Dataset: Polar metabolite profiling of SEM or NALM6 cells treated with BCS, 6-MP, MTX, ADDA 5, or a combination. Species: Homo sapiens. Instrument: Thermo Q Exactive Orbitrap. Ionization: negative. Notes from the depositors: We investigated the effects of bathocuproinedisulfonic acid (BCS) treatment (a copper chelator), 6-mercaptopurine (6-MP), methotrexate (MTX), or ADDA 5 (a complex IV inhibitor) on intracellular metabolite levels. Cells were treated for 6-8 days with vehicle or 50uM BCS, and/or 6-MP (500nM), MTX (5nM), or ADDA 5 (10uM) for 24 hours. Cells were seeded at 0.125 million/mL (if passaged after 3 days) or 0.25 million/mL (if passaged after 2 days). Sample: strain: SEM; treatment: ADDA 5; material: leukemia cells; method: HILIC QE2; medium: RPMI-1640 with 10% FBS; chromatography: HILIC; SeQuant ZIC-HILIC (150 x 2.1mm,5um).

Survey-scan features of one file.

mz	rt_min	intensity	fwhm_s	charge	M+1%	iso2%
302.061	2.22	1.2e7	12	1	15	5
254.052	2.22	2.4e6	10	1	13	6
346.051	2.22	1.1e7	12	1	16	4
143.109	2.22	3.3e6	15	1	10	-
268.073	2.25	4.4e6	9	1	15	1
94.981	2.30	2.4e6	21	-	-	-
236.003	2.39	6.0e6	6	1	10	5
277.029	2.39	3.5e6	4	1	17	4
334.050	2.39	2.6e6	4	1	12	2
135.058	2.39	8.4e8	9	1	8	-
121.042	2.39	5.0e7	15	1	6	-
165.068	2.39	4.5e7	10	1	8	-
149.037	2.39	3.0e7	15	1	8	-
237.052	2.39	2.9e7	7	1	10	1
151.052	2.39	2.6e7	12	1	8	-
155.987	2.39	2.6e7	7	1	6	34
107.062	2.39	9.0e6	6	1	15	-
475.111	2.39	7.4e6	9	1	22	4
161.037	2.39	5.9e6	7	1	8	-
133.042	2.39	5.7e6	15	-	-	-
136.055	2.39	5.5e6	10	1	8	-
125.989	2.39	4.4e6	7	-	-	-
192.013	2.39	4.0e6	6	1	8	-
115.078	2.39	3.9e6	6	-	-	-
518.051	2.39	3.6e6	7	1	22	3
141.984	2.39	2.8e6	7	-	-	-
199.976	2.39	2.6e6	7	-	-	-
253.047	2.39	2.6e6	4	-	-	-
109.042	2.39	2.4e6	15	-	-	-
117.047	2.39	2.4e6	7	-	-	-
150.045	2.39	2.2e6	12	-	-	-
123.058	2.39	2.1e6	12	-	-	-
135.052	2.49	2.4e6	9	-	-	-
381.981	2.54	9.5e6	15	1	15	9
182.988	2.56	6.5e6	16	1	6	5
364.061	2.74	4.4e6	29	1	17	-
170.002	2.81	6.1e6	19	1	7	31
222.982	2.93	2.8e6	53	-	-	-
178.993	2.96	1.8e7	76	-	-	-
148.995	3.01	1.5e7	83	-	-	-
94.981	3.01	2.6e6	41	-	-	-
366.970	3.08	2.6e6	15	-	-	-
197.987	3.11	3.3e7	29	-	-	-
397.947	3.13	2.6e6	25	1	15	12
198.991	3.20	2.5e6	29	1	10	-
459.912	3.35	4.4e6	36	-	-	-
378.988	3.35	3.0e6	23	1	16	-
142.964	3.35	2.3e6	9	-	-	-
381.970	3.37	1.4e7	29	1	16	-
410.960	3.37	2.4e7	19	1	16	8
460.904	3.37	4.3e6	38	-	-	-
319.969	3.40	6.5e6	19	1	13	10
290.979	3.42	2.7e6	29	1	16	-
458.909	3.42	2.5e7	38	-	-	-
170.011	3.45	1.1e7	17	-	-	-
167.995	3.45	5.2e6	17	1	6	-
142.964	3.45	3.8e6	6	-	-	-
152.973	3.45	2.8e6	46	-	-	-
94.981	3.45	2.8e6	39	-	-	-
365.975	3.52	2.3e7	32	1	14	8
135.058	3.52	8.9e6	9	-	-	-
138.987	3.52	6.1e6	9	-	-	-
124.993	3.52	3.3e6	16	1	5	-
107.992	3.54	4.6e6	13	-	-	-
274.984	3.57	5.7e6	32	-	-	-
167.990	3.59	2.6e6	42	-	-	-
150.987	3.59	2.4e6	35	-	-	-
427.940	3.61	3.2e7	43	-	-	-
129.021	3.64	2.7e7	14	1	5	1
101.025	3.64	5.2e6	13	-	-	-
111.010	3.64	5.0e6	13	1	6	-
426.937	3.68	2.0e8	45	-	-	-
428.932	3.69	2.3e7	46	1	17	5
292.964	3.69	2.1e7	48	1	12	13
338.958	3.69	1.6e7	45	1	14	2
228.951	3.71	9.1e6	7	-	-	-
153.994	3.71	5.1e6	17	-	-	-
99.009	3.71	2.4e6	14	-	-	-
184.962	3.76	7.7e7	58	-	-	-
153.068	3.76	6.4e6	49	1	8	-
154.964	3.79	4.5e7	65	1	7	-
139.990	3.79	7.0e6	9	-	-	-
291.956	3.79	3.0e6	43	-	-	-
382.947	3.79	2.7e6	39	-	-	-
185.965	3.81	5.0e6	61	-	-	-
823.915	3.81	2.3e6	17	1	68	-
124.995	3.83	1.2e7	19	-	-	-
186.958	3.83	7.0e6	62	-	-	-
123.058	3.83	6.7e6	52	-	-	-
289.954	3.83	4.9e6	42	-	-	-
124.000	3.83	3.2e6	16	-	-	-
114.969	3.83	2.5e6	42	-	-	-
123.010	3.86	4.0e6	55	-	-	-
170.959	3.86	3.1e6	52	-	-	-
136.005	3.86	2.5e6	51	-	-	-
126.969	3.88	2.2e7	61	-	-	-
258.090	3.90	3.8e6	6	-	-	-
156.960	3.91	4.5e6	43	-	-	-
124.000	3.93	4.8e6	6	-	-	-
106.997	3.93	3.1e6	6	-	-	-
258.094	3.95	2.4e6	4	-	-	-
822.912	3.95	5.8e6	56	-	-	-
124.995	3.98	1.3e7	9	-	-	-
153.994	4.00	7.6e6	17	-	-	-
94.996	4.00	3.8e6	16	-	-	-
257.875	4.02	4.0e6	8	-	-	-
394.763	4.02	2.2e6	10	-	-	-
142.964	4.03	5.8e6	48	-	-	-
395.175	4.03	3.2e6	3	-	-	-
153.994	4.07	9.5e6	4	1	19	-
257.874	4.07	5.5e6	3	-	-	-
87.885	4.10	4.8e6	6	-	-	-
257.955	4.12	2.8e6	16	-	-	-
106.997	4.15	4.1e6	7	-	-	-
153.994	4.17	9.0e6	6	-	-	-
138.969	4.17	2.8e6	66	-	-	-
138.993	4.17	2.2e6	22	-	-	-
173.008	4.19	2.3e6	19	-	-	-
106.997	4.22	5.2e6	6	-	-	-
258.024	4.22	2.5e6	7	-	-	-
395.179	4.24	2.2e6	5	-	-	-
258.090	4.24	7.6e6	24	-	-	-
206.991	4.24	2.5e6	23	-	-	-
258.999	4.27	2.8e6	7	-	-	-
257.875	4.29	4.9e6	6	-	-	-
82.996	4.29	2.7e6	43	-	-	-
122.992	4.31	6.4e7	36	-	-	-
124.995	4.31	1.4e7	108	-	-	-
135.987	4.31	9.9e6	59	-	-	-
153.994	4.34	1.1e7	16	-	-	-
155.977	4.34	2.1e6	40	-	-	-
124.000	4.36	8.6e6	25	-	-	-
154.997	4.36	3.1e6	12	-	-	-
139.024	4.39	3.1e6	16	-	-	-
164.019	4.39	2.6e6	39	-	-	-
184.023	4.41	4.0e6	68	-	-	-
87.996	4.41	2.6e6	6	-	-	-
200.984	4.41	2.3e6	22	-	-	-
261.974	4.44	4.0e6	17	-	-	-
394.757	4.44	3.9e6	22	-	-	-
189.980	4.44	3.3e6	27	-	-	-
257.874	4.45	9.0e6	5	-	-	-
107.992	4.46	1.2e7	59	-	-	-
94.996	4.46	5.6e6	38	-	-	-
183.972	4.46	3.1e6	14	-	-	-
153.990	4.46	2.5e6	12	-	-	-
122.992	4.48	6.4e7	14	-	-	-
382.966	4.48	5.5e6	11	-	-	-
258.012	4.48	2.6e6	3	-	-	-
257.871	4.51	8.6e6	3	-	-	-
215.988	4.51	3.2e6	33	-	-	-
139.991	4.53	2.6e7	38	-	-	-
123.988	4.53	4.8e6	81	-	-	-
154.996	4.53	3.3e6	12	-	-	-
173.008	4.53	3.2e6	10	-	-	-
258.093	4.55	9.3e6	7	-	-	-
140.983	4.56	2.1e7	113	-	-	-
352.971	4.56	8.3e6	90	-	-	-
214.988	4.56	5.9e6	106	-	-	-
229.959	4.56	5.1e6	75	-	-	-
174.003	4.58	4.5e6	106	-	-	-
212.018	4.58	4.0e6	19	-	-	-
228.997	4.58	3.5e6	14	-	-	-
198.015	4.58	2.4e6	39	-	-	-
258.089	4.60	7.4e6	3	-	-	-
110.992	4.60	8.7e7	48	-	-	-
257.959	4.60	4.6e6	50	-	-	-
258.008	4.60	3.5e6	5	-	-	-
87.996	4.60	3.0e6	12	-	-	-
262.982	4.60	2.6e6	13	-	-	-
213.992	4.63	3.0e7	113	-	-	-
257.872	4.63	9.2e6	9	1	19	-
232.986	4.63	4.7e6	8	-	-	-
257.955	4.63	4.2e6	26	-	-	-
394.760	4.63	3.9e6	6	-	-	-
258.011	4.63	3.6e6	6	-	-	-
350.975	4.65	7.2e7	113	-	-	-
275.972	4.65	7.1e6	52	-	-	-
198.003	4.65	4.9e6	59	-	-	-
152.990	4.68	2.0e8	126	1	6	-
273.976	4.68	7.0e7	113	-	-	-
122.992	4.68	6.4e7	74	-	-	-
257.963	4.68	1.0e7	86	-	-	-
124.000	4.68	9.9e6	20	-	-	-
138.993	4.68	3.6e6	32	-	-	-
153.989	4.68	3.0e6	6	-	-	-
307.127	4.68	2.4e6	13	-	-	-
229.987	4.70	3.3e8	113	-	-	-
110.992	4.70	8.1e7	6	-	-	-
107.992	4.70	1.3e7	72	-	-	-
94.996	4.70	4.4e6	6	-	-	-
168.046	4.70	2.9e6	39	-	-	-
257.939	4.70	2.4e6	9	-	-	-
274.980	4.72	1.0e7	103	-	-	-
153.994	4.72	1.0e7	4	-	-	-
301.011	4.72	5.8e6	102	-	-	-
395.172	4.72	4.7e6	7	-	-	-
201.022	4.72	4.1e6	90	-	-	-
259.963	4.72	2.2e6	10	-	-	-
246.985	4.75	4.0e6	13	-	-	-
196.980	4.77	1.2e7	113	-	-	-
243.985	4.77	3.4e6	12	-	-	-
87.996	4.77	3.4e6	7	-	-	-
230.990	4.80	4.1e7	111	-	-	-
260.987	4.80	2.7e7	110	-	-	-
227.005	4.80	2.2e7	108	-	-	-
201.993	4.80	1.2e7	110	-	-	-
256.974	4.80	6.8e6	33	-	-	-
139.024	4.80	3.6e6	69	-	-	-
207.983	4.80	2.7e6	20	-	-	-
257.981	4.82	3.4e9	114	1	14	9
242.982	4.82	2.3e7	107	-	-	-
394.758	4.82	4.9e6	6	-	-	-
197.987	4.82	1.4e8	127	1	9	-
110.992	4.82	8.9e7	7	-	-	-
232.974	4.82	3.6e7	107	1	8	-
87.885	4.82	1.2e7	38	-	-	-
106.997	4.82	6.0e6	17	-	-	-
200.984	4.82	2.5e6	16	-	-	-
306.843	4.82	2.2e6	19	-	-	-
139.991	4.84	3.2e7	32	-	-	-
154.986	4.84	9.6e6	65	-	-	-
306.971	4.84	4.7e6	40	-	-	-
138.993	4.84	3.2e6	9	-	-	-
229.975	4.84	2.8e6	12	-	-	-
258.978	4.86	1.0e7	27	-	-	-
153.994	4.87	1.1e7	4	-	-	-
171.016	4.87	9.3e6	101	-	-	-
177.980	4.87	7.1e6	69	-	-	-
201.002	4.87	6.0e6	108	-	-	-
261.974	4.87	4.1e6	7	1	29	45
189.980	4.87	3.1e6	6	-	-	-
247.977	4.87	3.1e6	7	-	-	-
307.129	4.87	2.5e6	4	-	-	-
110.992	4.89	8.6e7	9	-	-	-
168.985	4.89	1.2e7	123	-	-	-
258.088	4.89	7.7e6	5	-	-	-
189.993	4.89	6.7e6	95	-	-	-
225.998	4.89	5.4e6	4	-	-	-
138.969	4.89	3.5e6	6	-	-	-
168.046	4.89	2.8e6	10	-	-	-
140.991	4.89	2.6e6	22	-	-	-
108.004	4.89	2.1e6	20	-	-	-
395.167	4.91	3.3e6	10	-	-	-
244.974	4.92	1.0e7	111	-	-	-
394.756	4.92	4.8e6	4	-	-	-
154.997	4.92	3.6e6	7	-	-	-
174.985	4.94	6.2e6	72	-	-	-
200.014	4.94	3.8e6	48	-	-	-
138.993	4.94	3.4e6	6	-	-	-
229.999	4.94	2.2e6	3	-	-	-
217.987	4.97	1.4e7	107	-	-	-
153.994	4.97	1.1e7	6	-	-	-
151.982	4.97	9.0e6	66	-	-	-
134.008	4.97	6.7e6	55	-	-	-
258.999	4.97	3.2e6	7	-	-	-
306.962	4.97	2.4e6	14	-	-	-
88.107	4.97	2.2e6	22	-	-	-
258.091	4.99	1.0e7	13	-	-	-
212.985	4.99	1.0e7	108	-	-	-
395.176	4.99	5.7e6	8	-	-	-
87.996	4.99	4.2e6	10	-	-	-
164.019	4.99	2.7e6	13	-	-	-
307.128	4.99	2.5e6	13	-	-	-
394.915	4.99	2.4e6	12	-	-	-
232.993	5.01	4.4e6	32	-	-	-
303.974	5.01	6.2e7	110	-	-	-
231.983	5.01	3.0e7	110	-	-	-
229.975	5.01	3.0e6	7	-	-	-
173.007	5.01	2.9e6	41	-	-	-
200.984	5.01	2.7e6	13	-	-	-
795.939	5.01	2.6e6	16	-	-	-
154.996	5.01	2.4e6	9	-	-	-
351.979	5.04	1.2e7	110	-	-	-
205.975	5.04	3.3e6	56	-	-	-
189.980	5.04	2.5e6	9	-	-	-
110.992	5.06	8.6e7	14	1	6	6
175.011	5.06	8.5e6	101	-	-	-
226.009	5.06	7.2e6	58	-	-	-
153.989	5.06	2.8e6	19	-	-	-
261.990	5.08	2.3e6	9	-	-	-
106.997	5.09	5.4e6	6	-	-	-
206.991	5.09	4.8e6	49	-	-	-
261.973	5.09	3.8e6	5	-	-	-
394.923	5.09	3.2e6	21	-	-	-
152.985	5.09	2.2e6	10	-	-	-
218.991	5.09	2.1e6	6	-	-	-
258.978	5.11	1.2e7	9	-	-	-
153.994	5.11	1.1e7	10	-	-	-
154.986	5.11	1.1e7	22	-	-	-
394.754	5.11	5.5e6	9	-	-	-
202.988	5.11	4.0e6	72	-	-	-
258.024	5.11	2.9e6	6	-	-	-
205.987	5.13	2.8e7	113	-	-	-
193.008	5.13	1.0e7	116	-	-	-
185.970	5.13	8.5e6	80	-	-	-
87.996	5.13	4.7e6	9	-	-	-
258.998	5.13	3.5e6	13	-	-	-
140.992	5.13	2.6e6	14	-	-	-
307.009	5.13	2.4e6	9	-	-	-
169.993	5.16	1.3e8	113	-	-	-
398.967	5.16	6.5e6	55	-	-	-
229.999	5.16	2.9e6	6	-	-	-
233.982	5.18	2.7e7	107	-	-	-
216.979	5.18	1.4e7	108	-	-	-
228.979	5.18	1.1e7	87	-	-	-
124.000	5.18	1.1e7	29	-	-	-
305.970	5.18	5.9e6	103	-	-	-
124.988	5.18	4.5e6	61	-	-	-
234.970	5.18	4.2e6	13	-	-	-
215.988	5.18	2.7e6	22	-	-	-
394.987	5.20	1.2e7	89	-	-	-
138.021	5.21	4.4e7	110	-	-	-
151.982	5.21	1.1e7	51	-	-	-
106.997	5.21	6.1e6	7	-	-	-
310.977	5.21	2.5e6	53	-	-	-
138.987	5.23	4.5e8	114	-	-	-
259.984	5.23	3.8e8	112	-	-	-
257.967	5.23	2.7e7	110	-	-	-
123.996	5.23	5.0e6	119	-	-	-
153.990	5.23	2.5e6	13	-	-	-
229.975	5.23	2.4e6	9	-	-	-
260.980	5.25	3.7e7	111	-	-	-
231.990	5.25	3.3e7	110	-	-	-
306.962	5.25	2.3e6	4	-	-	-
235.978	5.25	3.2e6	13	-	-	-
257.955	5.27	2.9e6	9	-	-	-
94.996	5.28	6.8e6	14	-	-	-
212.018	5.28	4.3e6	19	-	-	-
214.996	5.28	4.2e6	106	-	-	-
258.007	5.28	3.8e6	7	-	-	-
262.983	5.28	2.7e6	3	-	-	-
198.015	5.28	2.7e6	10	-	-	-
395.015	5.28	2.4e6	14	-	-	-
152.985	5.28	2.1e6	12	-	-	-
395.166	5.30	2.7e6	12	-	-	-
257.873	5.30	9.9e6	34	1	17	-
87.996	5.30	5.5e6	7	-	-	-
261.974	5.30	4.4e6	4	-	-	-
176.985	5.30	2.6e6	7	-	-	-
261.996	5.33	1.1e7	68	-	-	-
304.978	5.33	9.1e6	102	-	-	-
154.986	5.33	8.5e6	6	-	-	-
171.989	5.33	6.8e6	106	-	-	-
108.004	5.33	2.7e6	30	-	-	-
124.000	5.35	1.3e7	26	-	-	-
230.982	5.35	1.3e7	106	-	-	-
258.004	5.35	6.7e6	67	-	-	-
394.760	5.35	6.0e6	26	1	22	-
188.985	5.35	5.2e6	91	-	-	-
138.993	5.35	3.5e6	13	-	-	-
306.844	5.35	2.6e6	34	-	-	-
395.941	5.37	2.3e6	56	-	-	-
306.971	5.38	6.3e6	41	-	-	-
308.990	5.40	1.4e7	87	-	-	-
309.984	5.40	1.3e7	90	-	-	-
172.024	5.40	1.2e7	110	-	-	-
135.987	5.40	9.3e6	68	-	-	-
395.178	5.40	6.0e6	24	-	-	-
394.923	5.40	3.4e6	17	-	-	-
275.012	5.40	2.1e6	4	-	-	-
260.992	5.42	6.4e7	95	-	-	-
245.982	5.42	2.0e7	109	-	-	-
162.003	5.42	8.2e6	106	-	-	-
94.996	5.42	5.8e6	29	-	-	-
153.990	5.42	2.7e6	19	-	-	-
261.981	5.45	2.9e7	108	1	9	-
199.010	5.45	2.5e7	110	-	-	-
155.994	5.45	1.8e7	107	-	-	-
795.939	5.45	3.7e6	35	-	-	-
207.983	5.45	3.4e6	33	-	-	-
228.008	5.45	2.4e6	8	-	-	-
257.995	5.47	2.5e7	106	-	-	-
258.978	5.47	1.2e7	14	-	-	-
203.995	5.47	1.2e7	104	-	-	-
168.047	5.47	3.6e6	51	-	-	-
173.008	5.47	3.4e6	19	-	-	-
241.974	5.47	3.3e6	3	-	-	-
233.977	5.47	2.5e6	3	-	-	-
88.107	5.47	2.3e6	6	-	-	-
148.995	5.47	2.2e6	13	-	-	-
176.985	5.47	2.2e6	6	-	-	-
87.996	5.50	6.4e6	9	-	-	-
141.986	5.50	2.6e6	6	-	-	-
230.996	5.50	2.4e6	35	-	-	-
396.960	5.52	2.3e8	97	-	-	-
170.996	5.52	1.0e7	108	-	-	-
307.004	5.52	6.4e6	87	-	-	-
152.986	5.52	3.2e6	22	-	-	-
305.978	5.52	2.3e6	23	-	-	-
275.979	5.54	5.5e7	114	-	-	-
258.000	5.54	9.7e6	94	-	-	-
306.967	5.54	7.4e6	82	-	-	-
262.988	5.54	7.2e6	65	-	-	-
277.975	5.54	6.8e6	49	-	-	-
156.997	5.54	2.2e6	12	-	-	-
258.092	5.56	1.0e7	32	-	-	-
155.001	5.57	2.5e7	108	-	-	-
98.743	5.57	5.8e6	101	-	-	-
307.000	5.57	5.3e6	57	-	-	-
